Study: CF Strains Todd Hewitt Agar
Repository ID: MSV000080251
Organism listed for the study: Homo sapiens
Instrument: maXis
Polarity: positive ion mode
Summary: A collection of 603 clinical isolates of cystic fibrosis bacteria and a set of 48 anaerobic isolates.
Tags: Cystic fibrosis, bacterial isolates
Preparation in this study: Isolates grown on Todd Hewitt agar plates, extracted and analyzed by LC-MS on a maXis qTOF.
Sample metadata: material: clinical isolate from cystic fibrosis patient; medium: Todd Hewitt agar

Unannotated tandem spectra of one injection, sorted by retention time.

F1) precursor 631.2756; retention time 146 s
166.054 24
199.109 25
240.145 20
263.107 100
331.162 21
369.179 22
370.176 22
374.142 35
466.232 24
631.279 49

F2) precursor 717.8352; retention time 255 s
212.100 20
229.155 100
230.115 30
244.129 44
245.130 19
341.185 22
360.190 23
428.212 19
440.252 72
513.298 19

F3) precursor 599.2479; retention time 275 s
217.100 25
229.116 29
230.077 28
245.067 28
296.156 24
331.108 29
360.131 30
376.167 25
473.196 100
474.202 29

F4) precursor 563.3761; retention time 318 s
86.099 23
158.020 10
175.046 12
176.049 10
250.299 11
301.100 12
348.982 12
418.125 11
472.954 10
563.377 100

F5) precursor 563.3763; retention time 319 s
172.078 9
245.124 9
277.000 9
338.236 8
378.011 8
412.990 9
414.276 9
414.851 8
487.319 9
563.375 100

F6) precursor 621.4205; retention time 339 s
107.092 13
115.085 12
195.005 12
201.129 13
302.143 12
393.926 14
439.084 14
451.167 11
452.174 14
621.422 100

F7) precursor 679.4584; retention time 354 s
164.987 14
166.985 13
169.025 14
229.164 15
370.895 18
371.140 16
405.118 15
437.228 15
530.894 14
679.454 100

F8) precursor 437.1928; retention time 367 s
159.094 10
167.826 10
195.041 11
240.083 10
249.074 11
270.959 10
304.899 11
325.135 10
342.229 10
437.194 100

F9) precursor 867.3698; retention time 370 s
193.835 3
259.970 3
351.030 3
392.340 2
437.195 4
453.167 100
454.173 18
454.254 3
455.166 16
456.188 5

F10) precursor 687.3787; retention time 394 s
317.143 20
335.156 55
353.164 21
354.172 20
369.973 18
372.152 15
409.190 100
410.193 17
411.205 19
549.488 23

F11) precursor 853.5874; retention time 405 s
175.104 16
175.138 13
233.181 13
364.210 13
550.380 14
551.501 15
702.340 13
723.972 14
765.078 14
853.584 100

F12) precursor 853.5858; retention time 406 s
117.095 10
151.005 9
176.133 11
225.102 11
234.181 9
263.163 11
563.506 9
695.827 10
745.802 9
853.577 100

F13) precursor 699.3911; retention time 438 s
211.129 11
315.107 14
316.109 15
407.274 48
408.279 23
503.240 31
553.336 20
554.334 16
611.099 11
699.391 100

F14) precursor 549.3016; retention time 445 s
89.060 7
104.994 14
149.019 16
157.122 8
197.009 7
215.111 9
233.115 23
379.171 100
380.172 16
549.306 14

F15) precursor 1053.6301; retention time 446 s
137.067 8
379.176 12
527.326 36
543.292 10
549.304 100
550.308 27
756.317 8
855.370 8
995.045 8
1048.589 10

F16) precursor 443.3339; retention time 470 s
80.958 15
164.113 19
184.178 14
191.127 15
193.089 15
248.745 16
283.264 22
340.322 23
415.183 14
443.337 100

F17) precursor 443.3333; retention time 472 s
95.087 11
102.918 13
110.075 10
148.081 11
251.952 10
283.259 27
301.296 11
325.238 11
397.222 12
443.335 100

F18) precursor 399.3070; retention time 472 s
107.084 13
135.004 12
136.005 11
233.078 13
290.965 12
334.277 13
339.652 12
359.212 13
379.311 13
399.306 100

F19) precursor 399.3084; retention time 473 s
166.018 10
174.975 13
191.176 14
227.965 11
244.129 12
249.089 11
339.217 10
341.277 10
356.151 10
399.309 100

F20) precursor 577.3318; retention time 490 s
149.130 14
215.095 13
233.110 24
304.264 13
379.174 100
380.176 18
407.205 20
408.206 14
413.248 15
575.420 15

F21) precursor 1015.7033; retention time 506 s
353.263 13
526.186 9
663.326 11
672.899 11
685.432 100
685.500 12
686.439 47
686.529 10
687.442 12
713.132 11

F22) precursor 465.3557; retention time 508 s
95.089 11
105.073 12
311.294 67
353.232 11
368.351 50
368.401 17
369.360 12
450.432 11
462.293 12
465.355 100

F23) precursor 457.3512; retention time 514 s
121.102 10
157.952 8
197.065 10
237.059 8
277.216 14
299.195 8
333.834 8
376.313 12
455.420 10
457.351 100

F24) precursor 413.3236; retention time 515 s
84.090 17
105.035 15
123.083 21
135.119 15
161.078 13
266.085 16
267.840 17
284.096 14
371.401 13
413.324 100

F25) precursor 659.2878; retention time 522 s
167.098 12
337.945 12
439.205 33
484.969 11
495.266 88
526.181 12
551.330 48
586.269 12
607.392 22
659.282 100

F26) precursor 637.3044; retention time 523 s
117.091 24
177.140 16
393.089 30
469.122 22
525.181 51
526.190 16
581.242 100
582.249 57
621.417 25
637.304 42

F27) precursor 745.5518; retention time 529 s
86.101 19
109.097 17
123.118 16
146.987 16
179.980 17
184.078 17
195.002 26
514.975 16
603.537 100
604.541 65

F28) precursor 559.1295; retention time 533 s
147.119 14
216.919 22
225.063 12
295.011 14
297.108 12
349.141 13
366.079 13
391.274 14
437.431 14
559.129 100

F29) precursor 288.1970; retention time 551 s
146.061 42
147.066 21
175.063 85
176.065 30
186.056 21
187.056 20
188.073 37
189.078 19
202.086 20
288.198 100

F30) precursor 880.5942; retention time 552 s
199.105 14
217.102 12
217.130 11
218.113 19
250.049 18
265.264 12
286.075 23
577.521 100
578.526 71
579.525 14

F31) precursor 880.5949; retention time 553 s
218.104 17
239.252 16
250.041 14
340.298 16
577.522 100
578.521 37
580.327 18
685.443 36
705.943 14
763.505 15

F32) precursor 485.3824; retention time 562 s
108.086 15
197.078 12
209.149 14
324.325 12
340.848 11
350.941 12
427.309 12
483.361 22
483.485 14
485.385 100

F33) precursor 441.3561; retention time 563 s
95.085 9
117.089 9
176.063 9
186.115 9
277.163 14
295.148 11
353.684 10
405.355 11
439.455 8
441.355 100

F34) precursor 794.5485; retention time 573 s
130.159 35
132.103 39
495.262 36
551.328 71
552.326 35
607.388 100
608.389 44
609.393 25
663.453 85
664.461 79

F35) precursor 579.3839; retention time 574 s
97.063 11
121.104 12
216.919 11
289.076 14
504.486 11
529.425 11
537.307 100
538.315 23
577.365 19
579.390 16

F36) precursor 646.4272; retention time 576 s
234.147 28
262.139 20
280.152 18
403.202 28
459.276 19
474.281 17
534.372 17
568.412 18
644.420 18
646.424 100

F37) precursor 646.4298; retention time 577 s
234.152 32
262.142 16
280.152 31
474.279 16
534.303 18
584.391 16
586.408 18
588.406 17
644.410 21
646.430 100

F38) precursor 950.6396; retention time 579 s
110.864 4
175.064 5
175.132 5
236.964 5
243.272 5
286.180 26
287.186 17
288.195 100
289.200 25
509.364 5

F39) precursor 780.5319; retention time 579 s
495.271 26
496.269 16
551.331 39
551.486 19
552.328 16
607.388 89
608.397 76
609.398 18
663.455 100
664.456 72

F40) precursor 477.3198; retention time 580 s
179.128 15
229.171 22
240.055 19
243.198 16
311.289 26
365.193 64
421.265 22
474.361 16
474.399 26
477.320 100

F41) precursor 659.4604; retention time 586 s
333.139 7
383.138 12
417.270 10
439.203 40
465.345 13
495.267 100
551.329 46
599.441 9
607.392 59
659.461 33

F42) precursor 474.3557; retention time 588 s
149.025 29
153.061 15
169.160 12
272.205 11
305.128 13
305.176 9
361.188 23
362.226 26
362.266 9
474.355 100

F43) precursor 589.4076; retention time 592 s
137.097 13
197.118 15
197.160 14
199.131 100
200.138 18
201.131 13
388.288 11
414.268 14
566.408 12
587.574 21

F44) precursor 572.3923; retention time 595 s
177.091 57
247.105 72
267.142 33
331.236 44
377.232 46
400.249 36
460.272 58
461.304 31
512.367 42
572.388 100

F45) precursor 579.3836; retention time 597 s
98.074 9
147.112 8
175.037 10
193.096 11
205.237 8
435.341 9
462.937 8
467.246 16
577.364 23
579.385 100

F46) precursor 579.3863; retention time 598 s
145.065 17
169.049 15
244.837 15
335.216 15
436.309 17
466.253 17
467.261 32
577.372 28
577.470 15
579.386 100

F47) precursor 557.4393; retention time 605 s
135.121 6
160.043 5
169.017 6
176.067 5
188.176 5
295.144 5
391.353 6
444.343 5
536.372 5
557.439 100

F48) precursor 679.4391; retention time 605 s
117.092 26
223.141 25
239.089 45
551.326 30
552.330 33
607.387 74
608.391 34
663.449 33
677.412 75
679.440 100

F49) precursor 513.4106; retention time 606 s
209.123 2
285.027 3
370.022 2
428.467 3
449.900 3
457.283 7
469.326 3
510.321 2
511.384 3
513.411 100

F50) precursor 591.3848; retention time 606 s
167.072 24
193.048 33
211.059 43
213.075 39
285.132 23
479.260 36
480.265 29
481.276 34
531.369 22
591.387 100

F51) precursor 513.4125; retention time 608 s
109.096 4
119.960 3
159.109 3
371.668 3
417.441 3
418.844 3
510.342 3
510.465 3
511.744 3
513.412 100

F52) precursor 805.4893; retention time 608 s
415.176 100
471.238 81
472.241 22
527.301 58
528.300 20
563.224 35
581.242 41
619.292 20
620.290 14
731.408 24

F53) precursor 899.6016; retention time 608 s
87.044 6
87.960 7
117.086 6
219.173 28
220.179 12
326.063 11
573.378 6
682.442 6
713.732 6
899.597 100

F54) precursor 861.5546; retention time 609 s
415.177 100
416.178 20
471.241 56
472.244 28
527.304 79
528.304 42
563.231 21
619.288 20
637.293 19
861.559 32

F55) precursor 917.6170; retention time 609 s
415.176 56
416.178 27
471.239 85
527.302 100
528.306 34
581.240 62
582.245 28
619.294 27
637.302 35
693.366 30

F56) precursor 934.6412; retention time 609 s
471.237 53
527.302 100
528.301 44
581.239 36
584.368 36
637.302 86
693.369 82
731.414 39
749.431 51
934.641 51

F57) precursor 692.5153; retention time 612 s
205.089 33
239.236 30
549.486 98
550.497 43
551.500 100
552.505 65
688.475 33
689.475 63
690.474 86
690.973 44

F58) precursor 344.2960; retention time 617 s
203.879 8
231.164 9
258.185 10
313.002 8
314.238 14
328.262 23
328.308 9
329.269 20
330.285 9
344.297 100

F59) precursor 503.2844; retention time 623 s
123.120 20
175.014 22
252.897 20
261.247 20
288.181 25
457.282 55
458.275 29
481.317 20
501.405 26
503.285 100

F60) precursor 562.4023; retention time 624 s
282.282 26
307.111 36
309.336 19
363.171 100
364.176 32
419.234 53
475.293 19
559.513 26
560.381 20
560.521 38

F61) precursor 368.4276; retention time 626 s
77.001 7
135.001 8
184.187 9
184.889 6
203.066 7
310.087 6
311.156 10
324.325 8
366.218 7
368.430 100

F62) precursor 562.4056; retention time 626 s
282.281 93
310.313 79
311.316 25
327.339 36
363.178 100
419.239 63
475.304 22
559.381 21
559.521 37
560.530 43

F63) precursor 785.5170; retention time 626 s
117.093 28
183.136 22
200.123 64
203.133 40
204.132 27
229.144 37
241.062 25
349.247 24
781.527 25
785.523 100

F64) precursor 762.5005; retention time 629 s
184.072 27
214.144 15
225.039 19
244.179 16
345.220 17
475.209 15
577.537 21
760.028 15
760.473 21
762.501 100

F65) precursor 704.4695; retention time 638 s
159.145 20
177.119 35
325.271 22
563.502 94
564.504 27
565.513 23
701.509 100
701.575 24
702.506 63
704.469 48

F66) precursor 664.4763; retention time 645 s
162.046 28
278.142 26
380.216 32
492.328 36
551.332 41
552.351 56
607.392 60
661.477 27
662.502 58
664.480 100

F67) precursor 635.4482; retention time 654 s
106.966 6
131.048 6
284.816 9
384.423 6
521.307 15
523.327 21
632.536 6
633.435 67
633.555 8
635.449 100

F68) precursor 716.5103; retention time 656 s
239.135 19
239.256 20
335.215 35
342.788 17
475.252 21
575.499 29
577.518 100
578.519 26
714.505 22
716.506 38

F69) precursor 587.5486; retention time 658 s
155.149 8
181.953 9
199.124 9
213.185 8
218.923 9
377.652 7
460.423 8
570.845 7
584.409 7
587.548 100

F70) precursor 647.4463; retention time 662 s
246.128 11
304.163 12
322.161 25
322.228 11
406.222 14
462.290 17
535.311 21
587.562 15
645.534 12
647.449 100

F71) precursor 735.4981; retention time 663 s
164.112 17
194.132 15
203.130 16
216.062 15
239.094 54
255.102 18
647.423 29
731.532 29
733.487 43
735.500 100

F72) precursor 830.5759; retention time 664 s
115.077 17
203.127 27
226.954 19
287.184 18
355.068 19
762.506 33
763.499 20
771.560 21
828.558 26
830.575 100

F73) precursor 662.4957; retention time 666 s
105.002 9
252.869 9
269.965 10
301.210 9
310.310 9
420.305 18
438.247 9
550.370 20
597.555 10
662.498 100

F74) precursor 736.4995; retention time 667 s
120.965 21
191.075 20
226.950 17
239.093 100
240.095 22
323.341 19
621.359 18
697.483 17
733.488 45
734.585 17

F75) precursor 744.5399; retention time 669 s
120.966 17
163.053 11
164.011 17
195.003 15
577.541 13
578.521 24
700.424 12
701.435 13
742.522 31
744.538 100

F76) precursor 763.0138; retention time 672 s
115.074 74
235.159 49
266.846 50
305.267 51
316.204 50
374.249 49
760.488 100
760.596 82
761.475 52
763.025 98

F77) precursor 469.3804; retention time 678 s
90.973 56
102.089 48
104.975 51
163.057 60
287.169 77
313.188 50
404.977 46
441.485 52
467.208 49
469.375 100

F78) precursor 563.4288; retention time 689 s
82.994 20
226.952 24
282.284 34
310.309 42
311.311 22
560.518 27
561.324 100
561.392 21
561.516 38
563.428 43

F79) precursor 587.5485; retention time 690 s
90.986 8
144.936 9
147.091 8
149.128 8
158.966 13
176.071 8
217.043 8
251.014 9
450.311 8
587.548 100

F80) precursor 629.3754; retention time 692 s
158.967 10
167.011 12
218.078 14
226.952 11
352.280 12
409.348 10
428.111 10
463.231 12
627.589 10
629.373 100

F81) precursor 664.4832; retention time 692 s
226.953 58
232.203 22
320.863 20
430.916 28
551.335 20
608.376 20
661.470 99
661.553 25
662.471 47
664.480 100

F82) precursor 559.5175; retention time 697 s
133.086 13
186.967 11
216.919 11
218.922 18
226.951 11
514.050 12
515.325 18
517.364 12
527.332 12
559.518 100

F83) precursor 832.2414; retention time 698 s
221.085 20
239.098 35
281.048 16
299.064 35
300.061 22
355.070 100
356.069 30
429.091 19
445.275 15
504.117 17

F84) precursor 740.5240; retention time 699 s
120.966 23
164.008 100
577.513 52
701.420 58
702.433 42
736.489 24
737.595 30
738.504 46
738.598 27
740.523 32

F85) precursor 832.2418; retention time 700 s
239.095 31
300.060 33
355.072 100
356.074 19
357.071 19
359.026 25
415.035 29
429.092 17
430.098 18
762.503 24

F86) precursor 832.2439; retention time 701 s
221.082 36
222.083 22
295.104 26
299.063 47
301.064 23
355.072 100
356.071 40
359.029 23
415.039 23
762.516 31

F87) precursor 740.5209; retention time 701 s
226.953 10
575.441 11
577.522 14
599.510 18
697.482 13
701.435 100
702.436 47
703.442 16
738.601 16
740.525 11

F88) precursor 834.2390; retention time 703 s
149.045 38
239.094 41
281.051 49
299.063 76
300.063 30
355.071 100
356.073 36
415.042 36
429.092 32
504.115 30

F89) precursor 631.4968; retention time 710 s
409.953 11
418.255 33
474.316 100
475.315 47
530.371 86
531.379 29
585.466 11
586.438 50
587.437 29
588.451 14

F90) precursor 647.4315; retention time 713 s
158.966 4
182.141 5
303.818 4
372.252 5
577.478 7
608.420 100
609.421 25
610.445 8
612.374 5
647.426 16

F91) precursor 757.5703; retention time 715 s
195.004 14
243.944 22
262.122 14
326.997 11
371.105 11
450.993 11
618.408 13
650.466 11
669.335 10
757.567 100

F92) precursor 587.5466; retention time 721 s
192.832 17
192.987 16
216.926 25
254.002 15
382.019 16
474.313 33
503.871 18
585.456 19
585.535 28
587.550 100

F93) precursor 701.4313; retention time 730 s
80.952 18
200.955 15
212.228 13
226.953 43
362.932 16
645.367 54
646.376 15
698.475 17
698.956 15
701.427 100

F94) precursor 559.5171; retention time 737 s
87.050 22
120.986 23
162.049 25
216.919 38
230.989 27
268.192 25
457.272 25
515.327 30
557.497 22
559.516 100

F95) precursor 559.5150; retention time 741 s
162.053 18
216.923 13
226.950 18
226.987 12
235.052 9
270.903 10
355.086 9
365.022 15
420.326 14
559.518 100

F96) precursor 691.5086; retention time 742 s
226.951 23
284.267 9
505.343 8
577.369 15
578.375 11
579.384 23
688.545 15
689.491 56
689.552 13
691.510 100

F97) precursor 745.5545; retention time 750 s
147.957 12
164.007 23
195.004 20
204.025 12
205.077 12
239.054 11
511.684 12
521.303 15
702.448 15
745.556 100

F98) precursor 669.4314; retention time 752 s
82.944 11
140.071 14
203.132 11
226.948 37
246.891 16
312.034 13
396.979 11
426.842 11
640.434 12
669.433 100

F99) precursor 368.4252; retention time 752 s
123.120 9
133.065 8
176.067 10
184.888 10
195.989 10
212.845 9
324.326 31
324.873 8
325.342 8
368.423 100

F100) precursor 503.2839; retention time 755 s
169.098 12
176.067 22
184.886 28
216.923 19
399.242 25
401.235 13
411.255 12
457.274 18
500.027 14
503.281 100
